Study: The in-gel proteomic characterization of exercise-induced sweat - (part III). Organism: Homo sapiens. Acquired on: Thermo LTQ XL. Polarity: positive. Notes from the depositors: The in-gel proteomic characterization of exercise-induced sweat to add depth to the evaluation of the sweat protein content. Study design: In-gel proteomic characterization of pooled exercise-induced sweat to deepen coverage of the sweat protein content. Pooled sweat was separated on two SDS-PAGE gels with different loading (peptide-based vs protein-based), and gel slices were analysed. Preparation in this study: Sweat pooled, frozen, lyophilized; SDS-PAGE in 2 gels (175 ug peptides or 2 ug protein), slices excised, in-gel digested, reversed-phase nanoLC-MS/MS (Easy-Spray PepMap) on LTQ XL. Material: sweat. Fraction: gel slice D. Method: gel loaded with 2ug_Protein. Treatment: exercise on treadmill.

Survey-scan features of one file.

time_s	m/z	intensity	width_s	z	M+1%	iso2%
1331	529.945	6.5e3	166	-	-	-
1331	478.973	6.1e3	105	-	-	-
1331	887.040	5.3e3	75	-	-	-
1331	1078.026	5.2e3	98	-	-	-
1331	486.956	5.1e3	197	-	-	-
1331	541.004	4.3e3	83	-	-	-
1339	838.502	2.7e4	38	1	42	-
1339	592.634	2.2e4	23	3	111	-
1339	654.381	2.0e4	38	-	-	-
1339	486.291	1.5e4	53	-	-	-
1339	484.973	1.3e4	158	-	-	-
1339	425.049	1.2e4	135	-	-	-
1339	923.020	1.2e4	128	1	47	-
1339	443.062	1.2e4	83	-	-	-
1339	528.017	1.2e4	158	-	-	-
1339	686.156	1.1e4	120	-	-	-
1339	408.995	8.0e3	143	-	-	-
1339	918.031	8.0e3	97	-	-	-
1339	427.989	6.5e3	220	-	-	-
1339	556.985	6.5e3	83	-	-	-
1339	996.046	6.1e3	128	-	-	-
1339	910.005	5.5e3	59	-	-	-
1339	646.920	4.6e3	45	-	-	-
1339	979.067	4.4e3	60	-	-	-
1339	481.015	3.7e3	144	-	-	-
1339	559.966	3.6e3	67	-	-	-
1346	683.322	4.0e4	37	2	59	-
1346	564.287	1.8e4	22	2	43	-
1346	518.941	9.8e3	189	-	-	-
1346	578.950	9.2e3	166	-	-	-
1346	548.900	6.9e3	174	-	-	-
1346	405.044	6.7e3	143	-	-	-
1346	933.001	6.6e3	128	-	-	-
1346	885.026	5.9e3	120	-	-	-
1346	937.986	5.8e3	90	-	-	-
1346	547.891	4.1e3	75	-	-	-
1354	1075.766	2.2e4	37	-	-	-
1354	1075.097	1.6e4	45	-	-	-
1354	769.353	9.7e3	68	-	-	-
1354	429.943	8.6e3	135	-	-	-
1354	1280.184	8.1e3	97	-	-	-
1354	1013.434	6.4e3	30	-	-	-
1354	929.995	5.9e3	90	-	-	-
1354	497.947	4.0e3	52	-	-	-
1361	807.399	3.1e4	45	-	-	-
1361	694.313	2.2e4	61	-	-	-
1361	623.277	1.5e4	45	-	-	-
1361	662.339	1.3e4	60	2	72	-
1361	404.203	1.2e4	30	-	-	-
1361	480.987	9.4e3	204	-	-	-
1361	500.974	9.0e3	151	-	-	-
1361	510.953	7.4e3	83	-	-	-
1361	498.935	5.2e3	174	-	-	-
1361	495.985	4.4e3	189	-	-	-
1369	440.031	8.1e3	68	-	-	-
1369	909.025	7.3e3	105	-	-	-
1369	576.990	6.4e3	75	-	-	-
1369	556.926	5.1e3	136	-	-	-
1369	879.058	4.7e3	75	-	-	-
1369	440.994	4.4e3	113	-	-	-
1369	552.939	4.1e3	90	-	-	-
1376	530.778	6.4e3	46	-	-	-
1384	513.313	1.0e4	53	-	-	-
1384	518.978	5.7e3	235	-	-	-
1384	866.423	3.0e3	61	-	-	-
1391	709.335	3.7e4	38	-	-	-
1391	465.582	2.3e4	31	-	-	-
1391	673.817	1.9e4	31	-	-	-
1391	759.371	1.6e4	23	-	-	-
1391	842.345	9.5e3	181	-	-	-
1391	489.338	9.2e3	46	-	-	-
1391	588.406	7.5e3	38	-	-	-
1391	422.043	6.5e3	200	-	-	-
1391	584.968	5.9e3	106	-	-	-
1391	505.009	5.2e3	181	-	-	-
1391	466.006	5.0e3	192	-	-	-
1391	404.052	3.6e3	98	-	-	-
1391	358.065	3.3e3	38	-	-	-
1399	583.295	2.3e4	31	2	48	-
1399	709.835	1.6e4	31	-	-	-
1399	669.818	1.3e4	31	-	-	-
1399	406.171	1.1e4	46	2	46	-
1399	702.133	9.8e3	83	-	-	-
1399	619.303	7.5e3	46	-	-	-
1399	400.984	5.1e3	496	-	-	-
1399	814.403	4.6e3	83	-	-	-
1399	632.303	4.1e3	77	-	-	-
1407	655.638	1.3e4	23	3	88	-
1407	355.541	9.8e3	46	-	-	-
1407	428.890	4.2e3	190	-	-	-
1415	459.989	8.3e3	213	-	-	-
1415	441.024	8.1e3	198	-	-	-
1415	671.795	6.4e3	53	-	-	-
1415	595.318	5.2e3	161	-	-	-
1415	446.001	5.0e3	84	-	-	-
1415	533.765	4.7e3	99	-	-	-
1415	698.873	4.5e3	92	-	-	-
1422	864.490	4.0e4	46	1	31	-
1422	725.429	3.6e4	38	1	31	-
1422	440.731	3.4e4	38	2	51	-
1422	363.218	1.8e4	30	2	24	-
1422	654.394	1.8e4	38	-	-	-
1422	368.229	1.7e4	76	-	-	-
1422	628.376	1.5e4	61	-	-	-
1422	432.255	1.5e4	53	-	-	-
1422	353.218	1.4e4	23	-	-	-
1422	682.386	1.3e4	46	-	-	-
1422	433.736	1.1e4	38	2	66	-
1422	371.228	8.9e3	38	-	-	-
1422	625.304	8.7e3	38	-	-	-
1422	432.750	7.8e3	61	-	-	-
1422	383.228	6.7e3	91	-	-	-
1422	560.281	6.0e3	61	-	-	-
1422	473.089	5.5e3	181	-	-	-
1422	578.124	4.0e3	99	-	-	-
1422	553.345	3.4e3	91	-	-	-
1430	528.051	9.7e3	30	-	-	-
1430	659.810	8.9e3	61	2	64	-
1430	528.451	7.8e3	30	-	-	-
1430	866.466	6.0e3	30	-	-	-
1437	372.224	1.1e4	38	-	-	-
1437	602.307	8.9e3	31	-	-	-
1437	418.220	4.2e3	53	-	-	-
1445	924.908	1.6e4	31	2	109	-
1445	707.320	1.4e4	31	2	73	-
1445	764.342	1.2e4	23	-	-	-
1445	640.983	1.1e4	38	3	124	-
1445	1042.961	1.0e4	38	-	-	-
1445	528.251	5.9e3	91	-	-	-
1445	447.115	5.8e3	355	-	-	-
1445	835.294	2.7e3	53	-	-	-
1452	913.408	7.2e3	38	-	-	-
1452	457.207	5.9e3	53	-	-	-
1452	686.155	2.5e3	61	-	-	-
1460	699.646	1.3e4	46	3	93	-
1460	527.597	1.2e4	31	-	-	-
1460	790.892	9.8e3	23	-	-	-
1460	775.391	3.4e3	38	-	-	-
1460	369.233	3.0e3	53	-	-	-
1468	879.178	1.1e4	46	1	47	39
1468	684.122	5.3e3	92	-	-	-
1468	815.433	4.0e3	115	-	-	-
1475	359.192	2.3e4	114	1	19	-
1475	771.434	1.8e4	38	1	44	-
1475	733.385	1.1e4	30	-	-	-
1475	699.413	1.1e4	99	1	21	-
1475	901.162	7.2e3	69	-	-	-
1483	444.024	1.1e4	169	-	-	-
1483	439.009	9.8e3	177	-	-	-
1483	477.008	8.7e3	171	-	-	-
1483	455.026	6.4e3	218	-	-	-
1483	384.003	3.3e3	77	-	-	-
1483	611.028	3.0e3	92	-	-	-
1483	713.428	2.9e3	38	-	-	-
1483	511.066	2.6e3	46	-	-	-
1491	605.267	3.8e4	23	3	79	-
1491	656.308	1.1e4	53	-	-	-
1491	619.294	1.0e4	38	2	68	-
1491	606.271	6.8e3	46	-	-	-
1491	506.949	4.4e3	38	-	-	-
1498	856.881	2.7e4	31	1	72	-
1498	453.030	2.4e4	154	-	-	-
1498	787.609	1.1e4	38	-	-	-
1498	787.859	8.9e3	31	-	-	-
1498	629.837	7.4e3	30	-	-	-
1498	496.993	5.3e3	100	-	-	-
1498	814.406	4.1e3	46	-	-	-
1498	520.137	3.6e3	154	-	-	-
1506	860.636	3.9e4	23	-	-	-
1506	475.012	3.5e4	179	1	15	-
1506	860.385	2.3e4	38	2	130	-
1506	881.916	9.5e3	38	-	-	-
1506	400.034	5.3e3	242	-	-	-
1506	473.560	4.7e3	46	-	-	-
1506	617.302	4.6e3	92	-	-	-
1513	603.804	3.5e4	31	-	-	-
1513	511.599	1.3e4	46	3	85	-
1513	766.895	1.2e4	46	2	94	-
1513	761.430	7.1e3	46	-	-	-
1513	772.362	6.6e3	39	-	-	-
1513	664.376	5.9e3	39	-	-	-
1513	642.345	3.8e3	46	-	-	-
1521	453.578	2.5e4	23	-	-	-
1521	476.988	7.7e3	148	-	-	-
1521	1192.480	5.0e3	78	-	-	-
1521	682.387	3.4e3	46	-	-	-
1529	673.298	1.8e4	46	3	140	-
1529	625.966	6.4e3	118	-	-	-
1529	747.873	4.7e3	123	-	-	-
1529	481.256	4.6e3	85	-	-	-
1529	819.382	4.1e3	77	-	-	-
1529	1105.443	3.4e3	54	-	-	-
1537	488.270	2.7e4	39	1	15	-
1537	1037.440	1.8e4	23	2	67	-
1537	611.000	1.7e4	94	1	23	-
1537	617.019	1.7e4	78	-	-	-
1537	626.973	1.4e4	70	-	-	-
1537	698.301	1.1e4	47	-	-	-
1537	618.997	9.7e3	62	-	-	-
1537	724.994	8.9e3	86	-	-	-
